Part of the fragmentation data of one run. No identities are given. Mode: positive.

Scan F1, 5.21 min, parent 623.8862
{"mz": [86.0925, 171.1143, 185.0885, 187.1436, 209.0769, 223.0954, 227.0556, 227.1674, 272.1607, 323.1549, 385.2383, 393.9699, 415.9652, 475.9894, 477.9860, 540.0132, 558.0156, 622.0278],
 "intensity": [54, 70, 62, 185, 62, 63, 60, 64, 63, 57, 57, 56, 66, 55, 103, 148, 96, 999]}

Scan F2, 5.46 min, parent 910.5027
{"mz": [70.0608, 86.0910, 169.1317, 170.1351, 197.1269, 229.1549, 230.1569, 231.1601, 316.1271, 317.1346, 345.1596, 373.1504, 374.1536, 425.2765, 426.2764, 458.2401, 459.2406, 486.2350, 487.2339, 583.2905, 654.3525, 655.3671, 682.3532],
 "intensity": [133, 248, 743, 75, 123, 999, 134, 30, 237, 59, 102, 758, 137, 208, 37, 588, 153, 534, 182, 91, 39, 44, 65]}

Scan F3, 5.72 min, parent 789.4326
{"mz": [70.0597, 86.0897, 120.0795, 169.1310, 183.1488, 184.1560, 197.1284, 211.1430, 229.1532, 230.1570, 259.1083, 288.1335, 316.1295, 317.1319, 326.1721, 327.1364, 327.1774, 328.1284, 344.2028, 345.1609, 373.1536, 374.1568, 407.2710, 426.2382, 454.2289, 458.2447, 459.2374, 486.2363, 487.2394, 537.2723, 538.2682, 555.2798, 650.3481, 651.3497, 668.3644, 733.3909],
 "intensity": [216, 360, 60, 372, 173, 80, 82, 76, 999, 83, 228, 136, 401, 90, 313, 83, 103, 59, 82, 80, 447, 144, 72, 60, 147, 244, 65, 125, 85, 278, 111, 124, 137, 63, 75, 68]}

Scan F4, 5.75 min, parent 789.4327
{"mz": [70.0607, 86.0916, 169.1316, 183.1448, 197.1289, 211.1406, 229.1534, 230.1581, 244.0893, 259.1091, 288.1344, 294.1843, 316.1286, 317.1283, 325.1857, 326.1757, 327.1286, 327.1762, 343.1991, 345.1518, 373.1525, 374.1598, 407.2790, 426.2356, 454.2309, 458.2401, 459.2457, 486.2358, 487.2422, 537.2661, 538.2667, 555.2748, 650.3505, 651.3531, 668.3540, 751.3967],
 "intensity": [97, 343, 201, 182, 57, 68, 999, 201, 92, 200, 61, 64, 320, 66, 66, 160, 86, 61, 85, 135, 333, 66, 52, 79, 156, 285, 68, 178, 50, 290, 64, 121, 147, 78, 57, 52]}

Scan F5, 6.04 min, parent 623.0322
{"mz": [181.0807, 209.0742, 293.1338, 367.1703, 540.0132, 558.0172, 623.0333],
 "intensity": [369, 341, 585, 369, 715, 642, 999]}

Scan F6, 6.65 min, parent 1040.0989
{"mz": [86.0912, 158.0881, 186.0865, 200.1407, 226.0834, 229.1538, 230.1579, 244.0950, 271.1771, 315.1635, 357.1790, 457.2758, 470.2646, 485.2718, 540.2413, 584.3664, 598.3566, 634.3544],
 "intensity": [119, 54, 150, 61, 49, 999, 95, 53, 48, 51, 130, 63, 49, 49, 69, 48, 49, 56]}

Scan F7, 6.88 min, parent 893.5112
{"mz": [70.0596, 86.0919, 143.1144, 171.1102, 202.0804, 228.1397, 229.1549, 230.1557, 242.1549, 243.1310, 244.0932, 259.1057, 284.1952, 315.1702, 357.1760, 368.2036, 372.1891, 383.1782, 386.1964, 437.1991, 457.2732, 470.2570, 471.3036, 481.2731, 485.2795, 487.2580, 499.2744, 527.2714, 544.2736, 578.7979, 579.2951, 582.3251, 598.3547, 623.3470, 640.3647, 754.4538],
 "intensity": [65, 248, 88, 68, 69, 57, 999, 171, 60, 61, 87, 42, 125, 104, 227, 43, 58, 46, 48, 44, 51, 90, 69, 64, 61, 47, 70, 43, 45, 45, 56, 53, 48, 48, 116, 44]}

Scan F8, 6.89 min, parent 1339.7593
{"mz": [229.1547, 230.1593, 342.2408, 357.1783, 358.2005, 442.2634, 456.2852, 470.2628, 499.2887, 527.2791, 583.3505, 585.3231, 600.3368, 623.3451, 640.3703, 696.3787, 698.4064, 699.4164, 785.4238, 786.4133, 792.4277, 868.5053, 898.5052, 985.5399, 1067.6089, 1225.1626, 1225.6813, 1226.1975],
 "intensity": [999, 111, 101, 85, 42, 59, 42, 95, 40, 49, 39, 46, 55, 31, 86, 33, 72, 33, 54, 43, 34, 34, 61, 37, 39, 50, 50, 40]}

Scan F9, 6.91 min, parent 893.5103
{"mz": [70.0587, 86.0918, 143.1141, 171.1125, 202.0855, 209.0775, 228.1331, 229.1539, 230.1548, 239.1750, 242.1511, 243.1353, 284.1950, 315.1656, 341.2222, 357.1768, 368.1916, 386.2037, 400.2237, 470.2627, 485.2746, 499.2909, 527.2865, 539.2485, 572.3539, 582.3270, 595.3511, 600.3372, 613.3511, 623.3267, 635.3496, 640.3585, 710.3755, 753.4495, 768.3858, 785.4179],
 "intensity": [90, 328, 119, 72, 40, 39, 59, 999, 90, 36, 54, 85, 72, 78, 38, 163, 48, 48, 48, 64, 70, 65, 50, 40, 40, 38, 41, 56, 39, 38, 38, 65, 37, 36, 36, 47]}

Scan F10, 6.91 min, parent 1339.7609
{"mz": [86.0924, 228.1364, 229.1538, 230.1558, 243.1297, 341.1860, 342.2412, 343.2407, 357.1736, 386.1988, 413.2372, 456.2787, 470.2620, 499.2870, 583.3263, 585.3246, 586.3275, 587.3284, 640.3635, 698.4086, 699.4080, 714.3852, 768.3838, 785.4122, 786.4182, 868.5188, 898.5020, 899.5013, 981.6008, 1048.1149, 1067.6139, 1225.1936, 1225.6738, 1226.2056, 1270.6727, 1295.7593],
 "intensity": [68, 35, 999, 53, 38, 34, 120, 40, 129, 59, 39, 59, 129, 47, 33, 41, 36, 41, 66, 87, 63, 51, 36, 42, 40, 49, 66, 44, 65, 33, 39, 59, 43, 34, 32, 41]}

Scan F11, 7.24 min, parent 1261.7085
{"mz": [86.0911, 214.1221, 229.1553, 230.1541, 282.1807, 328.1640, 396.2202, 470.2588, 496.2496, 497.2477, 498.2630, 581.3375, 583.3453, 585.3341, 592.3088, 609.3364, 610.3386, 623.3399, 640.3688, 819.4705, 906.5682, 1180.7061],
 "intensity": [93, 97, 999, 116, 53, 226, 87, 62, 217, 64, 50, 58, 58, 68, 71, 669, 260, 53, 83, 54, 65, 71]}

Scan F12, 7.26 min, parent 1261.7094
{"mz": [86.0912, 186.1202, 214.1194, 229.1535, 230.1554, 243.1302, 283.1405, 300.1683, 328.1603, 329.1703, 341.2200, 342.2391, 357.1779, 396.2285, 425.2149, 470.2633, 471.2703, 485.2731, 496.2529, 497.2547, 579.3450, 581.3372, 592.3140, 609.3358, 610.3390, 611.3438, 640.3646, 666.4125, 819.4588, 868.5131, 906.5002, 907.5294, 945.0193, 980.5831, 1067.6205, 1180.6984],
 "intensity": [53, 39, 118, 999, 142, 46, 123, 37, 139, 46, 34, 37, 78, 75, 51, 63, 58, 38, 173, 65, 44, 54, 92, 607, 166, 45, 59, 33, 48, 50, 49, 35, 37, 49, 37, 37]}

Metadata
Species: Homo sapiens
Instrument: maXis
Method: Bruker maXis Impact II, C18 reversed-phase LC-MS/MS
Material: sputum
Clinical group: cystic fibrosis
Extract: ethyl acetate and methanol
Title: Longitudinal CF Sputum Samples
MassIVE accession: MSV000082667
